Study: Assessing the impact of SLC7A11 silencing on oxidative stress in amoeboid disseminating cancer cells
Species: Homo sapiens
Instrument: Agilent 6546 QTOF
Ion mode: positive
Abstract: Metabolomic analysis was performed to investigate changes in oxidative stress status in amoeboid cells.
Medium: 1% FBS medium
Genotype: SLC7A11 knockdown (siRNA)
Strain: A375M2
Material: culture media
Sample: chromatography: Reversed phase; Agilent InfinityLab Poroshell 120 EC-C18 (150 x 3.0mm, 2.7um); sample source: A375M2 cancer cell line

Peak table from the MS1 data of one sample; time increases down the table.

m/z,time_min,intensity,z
495.031,7.11,7.3e3,-
170.091,7.12,3.1e4,-
251.148,7.12,2.4e4,1
168.062,7.12,2.1e4,-
401.164,7.12,2.0e4,1
158.959,7.12,1.9e4,-
134.070,7.12,1.6e4,-
146.080,7.12,1.2e4,-
176.080,7.12,1.2e4,-
176.969,7.12,1.2e4,-
104.070,7.12,9.8e3,-
146.059,7.12,8.2e3,-
178.096,7.12,7.2e3,-
109.075,7.14,3.7e4,-
120.010,7.14,3.2e4,-
153.064,7.14,2.5e4,-
277.029,7.14,2.4e4,-
100.021,7.14,2.4e4,-
238.116,7.14,1.8e4,-
284.122,7.14,1.4e4,-
755.947,7.14,1.2e4,-
213.085,7.14,1.1e4,-
564.009,7.14,9.4e3,-
113.070,7.14,8.1e3,-
617.932,7.14,7.4e3,-
141.065,7.14,7.1e3,-
177.998,7.14,5.7e3,-
1083.069,7.14,5.6e3,-
769.090,7.16,3.0e4,1
323.130,7.16,2.4e4,-
731.144,7.16,2.1e4,-
217.062,7.16,1.9e4,-
753.123,7.16,1.6e4,1
945.053,7.16,1.5e4,1
427.180,7.16,1.3e4,-
109.004,7.16,1.2e4,-
775.107,7.16,1.1e4,1
929.090,7.16,1.1e4,1
951.066,7.16,1.0e4,-
128.015,7.16,1.0e4,-
367.119,7.16,9.5e3,-
907.105,7.16,9.4e3,-
967.028,7.16,9.2e3,-
449.161,7.16,8.7e3,-
791.072,7.16,8.7e3,-
535.117,7.16,6.9e3,-
982.997,7.16,6.4e3,-
182.056,7.16,6.1e3,-
165.030,7.17,2.6e4,-
355.141,7.17,2.1e4,1
601.966,7.17,1.8e4,1
586.000,7.17,1.4e4,-
311.151,7.17,1.1e4,-
294.152,7.17,9.2e3,-
649.128,7.17,9.0e3,-
632.148,7.17,8.3e3,-
824.087,7.17,7.3e3,-
426.005,7.17,6.6e3,-
410.039,7.19,3.5e4,1
144.101,7.19,3.2e4,-
648.127,7.19,3.1e4,1
777.928,7.19,9.7e3,-
670.106,7.19,9.3e3,-
607.981,7.19,7.5e3,-
761.962,7.19,7.3e3,-
432.021,7.19,7.0e3,-
623.948,7.19,6.8e3,-
654.135,7.19,6.7e3,-
846.066,7.19,6.5e3,-
799.910,7.19,6.2e3,-
249.082,7.21,2.0e4,-
301.141,7.21,1.8e4,-
354.148,7.21,1.4e4,-
533.170,7.21,1.4e4,-
110.974,7.21,1.3e4,-
658.255,7.21,1.2e4,-
304.148,7.21,1.1e4,-
246.126,7.21,9.7e3,-
402.073,7.21,9.2e3,-
545.245,7.21,7.9e3,-
432.235,7.21,6.2e3,-
414.151,7.21,6.1e3,-
220.933,7.22,3.7e4,-
326.130,7.22,3.3e4,1
771.265,7.22,3.2e4,1
256.163,7.22,3.2e4,1
527.162,7.22,3.0e4,1
481.002,7.22,2.5e4,1
703.124,7.22,2.3e4,1
549.144,7.22,2.2e4,1
555.159,7.22,2.1e4,1
725.103,7.22,2.1e4,-
511.191,7.22,1.9e4,1
483.136,7.22,1.7e4,1
423.133,7.22,1.6e4,1
200.119,7.22,1.6e4,-
269.108,7.22,1.5e4,-
793.246,7.22,1.5e4,1
414.995,7.22,1.5e4,-
656.964,7.22,1.4e4,-
